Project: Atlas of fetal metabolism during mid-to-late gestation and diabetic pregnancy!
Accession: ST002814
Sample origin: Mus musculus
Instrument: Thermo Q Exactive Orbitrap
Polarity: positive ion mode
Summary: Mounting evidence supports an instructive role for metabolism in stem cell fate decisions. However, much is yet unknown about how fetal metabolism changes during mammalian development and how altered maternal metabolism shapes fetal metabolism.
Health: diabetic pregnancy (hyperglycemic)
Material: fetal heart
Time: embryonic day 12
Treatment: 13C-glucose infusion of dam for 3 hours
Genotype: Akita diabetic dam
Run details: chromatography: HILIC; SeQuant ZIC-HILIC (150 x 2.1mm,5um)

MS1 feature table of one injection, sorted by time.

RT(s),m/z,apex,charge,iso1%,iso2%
21,234.0885,9.4e3,-,-,-
21,222.1120,4.0e3,-,-,-
28,317.1535,5.7e3,-,-,-
28,274.9357,5.4e3,-,-,-
28,79.0296,4.8e3,-,-,-
28,225.1956,4.2e3,-,-,-
28,118.0907,3.7e3,-,-,-
31,171.1201,8.1e3,-,-,-
31,240.1353,4.9e3,-,-,-
31,468.1488,4.9e3,-,-,-
34,212.1289,6.0e4,-,-,-
34,212.0654,2.0e4,-,-,-
34,526.4300,5.3e3,-,-,-
38,503.1219,4.3e3,-,-,-
41,212.0593,5.5e4,-,-,-
41,125.0961,4.4e3,-,-,-
45,212.1257,4.5e4,-,-,-
45,234.0377,9.1e3,-,-,-
48,234.0892,9.1e3,-,-,-
48,89.0714,4.3e3,-,-,-
48,421.1725,4.0e3,-,-,-
51,104.0594,6.5e3,-,-,-
51,162.1123,4.8e3,-,-,-
51,232.1904,4.6e3,-,-,-
51,155.1177,4.2e3,-,-,-
55,212.0620,6.1e4,1,7,-
55,136.1119,5.1e3,-,-,-
55,118.0727,5.0e3,-,-,-
55,211.1438,4.6e3,-,-,-
55,127.0753,4.3e3,-,-,-
58,212.1761,3.3e4,-,-,-
58,173.1364,5.5e3,-,-,-
58,126.0526,4.7e3,-,-,-
58,208.1544,4.3e3,-,-,-
61,166.1436,5.3e3,-,-,-
61,181.1333,5.0e3,-,-,-
65,410.1825,5.3e3,-,-,-
65,106.9718,4.9e3,-,-,-
65,201.1482,4.6e3,-,-,-
65,314.0168,4.5e3,-,-,-
68,154.9900,9.4e3,-,-,-
68,171.1065,5.8e3,-,-,-
71,212.1173,2.1e4,-,-,-
71,212.0702,1.1e4,-,-,-
71,425.1773,5.1e3,-,-,-
71,381.1034,4.9e3,-,-,-
71,283.1022,4.7e3,-,-,-
75,212.1793,1.5e4,-,-,-
84,478.9743,2.3e5,3,115,-
90,576.3687,2.0e5,-,-,-
92,84.2846,2.4e5,-,-,-
98,277.2160,2.3e5,-,-,-
101,168.1382,1.9e5,-,-,-
103,149.0231,1.8e5,-,-,-
106,344.2427,2.4e5,-,-,-
106,183.1377,2.3e5,-,-,-
106,282.2062,2.2e5,-,-,-
109,452.1907,2.3e5,-,-,-
112,185.1171,2.4e5,-,-,-
112,227.1275,2.3e5,-,-,-
112,225.1119,2.1e5,-,-,-
120,280.1753,1.9e5,-,-,-
120,143.1065,1.5e5,-,-,-
123,144.1018,1.9e5,-,-,-
123,563.4017,1.3e5,-,-,-
126,283.3321,1.6e5,-,-,-
126,194.1172,1.4e5,-,-,-
126,201.2042,8.5e4,-,-,-
129,280.1406,2.3e5,-,-,-
129,385.3416,2.0e5,-,-,-
129,124.0869,1.7e5,-,-,-
129,172.0966,1.7e5,-,-,-
129,197.0806,1.7e5,-,-,-
129,383.3260,1.7e5,-,-,-
129,214.1799,9.6e4,-,-,-
129,325.3208,8.0e4,-,-,-
132,342.3108,2.0e5,-,-,-
132,206.1386,1.8e5,-,-,-
132,162.1123,1.6e5,-,-,-
132,441.1512,1.4e5,-,-,-
132,311.3050,1.3e5,-,-,-
132,359.3149,1.2e5,-,-,-
132,100.0760,1.1e5,-,-,-
132,173.1171,8.0e4,-,-,-
135,156.1018,2.4e5,-,-,-
135,112.0871,8.2e4,-,-,-
135,174.0550,7.9e4,-,-,-
135,181.0621,6.4e4,-,-,-
135,207.1588,5.7e4,-,-,-
138,116.0166,1.0e5,-,-,-
138,282.3151,8.1e4,-,-,-
138,157.1415,7.8e4,-,-,-
138,257.1490,7.8e4,-,-,-
138,238.1199,6.3e4,-,-,-
141,296.0983,1.9e5,-,-,-
141,212.1275,9.4e4,-,-,-
144,272.2943,1.7e5,-,-,-
144,282.2218,1.7e5,-,-,-
144,132.1019,1.2e5,-,-,-
144,282.2480,1.1e5,-,-,-
144,209.1577,9.4e4,-,-,-
144,207.1225,8.1e4,-,-,-
144,131.0702,6.4e4,-,-,-
147,223.1172,1.8e5,-,-,-
147,192.1838,1.2e5,-,-,-
147,188.0917,9.0e4,-,-,-
147,152.0704,6.7e4,-,-,-
147,161.0919,5.6e4,-,-,-
147,433.3296,4.5e4,-,-,-
147,173.0809,4.1e4,-,-,-
150,240.1435,1.7e5,-,-,-
150,192.1784,1.4e5,-,-,-
150,404.3264,9.7e4,-,-,-
150,142.0862,9.6e4,-,-,-
150,123.0700,9.0e4,-,-,-
150,154.0497,6.9e4,-,-,-
150,332.3305,6.8e4,-,-,-
150,136.0214,6.6e4,-,-,-
150,179.0700,6.3e4,-,-,-
150,307.1146,4.6e4,-,-,-
150,202.2113,3.8e4,-,-,-
154,235.9126,2.1e5,-,-,-
154,192.0689,1.4e5,-,-,-
154,159.1127,1.2e5,-,-,-
154,323.1095,8.1e4,-,-,-
154,124.0524,6.6e4,-,-,-
154,609.3442,5.8e4,-,-,-
154,103.9555,5.8e4,-,-,-
154,197.0572,5.7e4,-,-,-
154,204.0689,4.8e4,-,-,-
157,167.0927,7.6e4,-,-,-
157,237.9109,5.3e4,-,-,-
157,261.1205,4.3e4,-,-,-
157,142.0610,3.8e4,-,-,-
157,273.2976,3.3e4,-,-,-
157,101.0601,3.0e4,-,-,-
157,143.0702,3.0e4,-,-,-
160,112.0760,4.8e4,-,-,-
160,148.0966,4.4e4,-,-,-
163,262.0236,1.8e5,-,-,-
163,250.0931,1.1e5,-,-,-
163,213.0757,1.0e5,-,-,-
163,97.0400,8.9e4,-,-,-
163,176.1279,8.8e4,-,-,-
163,166.1073,8.5e4,-,-,-
163,212.0839,5.5e4,-,-,-
163,256.0586,4.4e4,-,-,-
163,166.0970,3.1e4,-,-,-
166,174.1123,2.3e5,-,-,-
166,121.0398,1.4e5,-,-,-
166,138.0548,1.1e5,-,-,-
166,180.0653,5.5e4,-,-,-
166,149.0807,3.5e4,-,-,-
166,143.0814,3.3e4,-,-,-
166,155.0813,2.8e4,-,-,-
169,124.0394,2.3e5,-,-,-
169,210.0793,1.7e5,-,-,-
169,380.0863,1.5e5,-,-,-
169,234.1607,7.2e4,-,-,-
169,252.1087,5.1e4,-,-,-
169,219.1337,3.2e4,-,-,-
169,209.1017,2.6e4,-,-,-
172,170.0810,1.7e5,-,-,-
172,304.2992,8.5e4,-,-,-
172,158.0810,8.3e4,-,-,-
172,216.0660,3.9e4,-,-,-
172,241.0000,3.3e4,-,-,-
172,113.0599,2.1e4,-,-,-
172,212.0527,2.1e4,-,-,-
172,266.1383,1.9e4,-,-,-
176,219.0182,1.3e5,-,-,-
176,118.1228,9.8e4,-,-,-
176,168.0654,9.2e4,-,-,-
176,212.0843,8.0e4,-,-,-
176,236.0445,2.9e4,-,-,-
176,85.0653,2.6e4,-,-,-
176,251.0540,2.0e4,-,-,-
176,156.0654,1.9e4,-,-,-
176,248.1125,1.8e4,-,-,-
179,140.0341,2.2e5,-,-,-
179,168.1018,1.5e5,1,10,-
179,240.1016,1.4e5,-,-,-
179,176.0916,7.1e4,-,-,-
179,221.0151,4.6e4,-,-,-
179,163.0500,4.1e4,-,-,-
179,122.0238,3.2e4,-,-,-
179,286.1027,3.2e4,-,-,-
179,196.1178,2.5e4,-,-,-
179,260.1601,2.4e4,-,-,-
179,462.1508,2.4e4,-,-,-
179,225.0753,2.1e4,-,-,-
179,175.1157,1.9e4,-,-,-
179,151.1117,1.8e4,-,-,-
182,309.3257,1.8e5,1,21,-
182,74.0970,2.0e4,-,-,-
185,148.1330,1.5e5,-,-,-
185,233.1574,1.2e5,-,-,-
185,283.1032,4.0e4,-,-,-
185,454.1904,3.3e4,-,-,-
185,151.0613,3.1e4,-,-,-
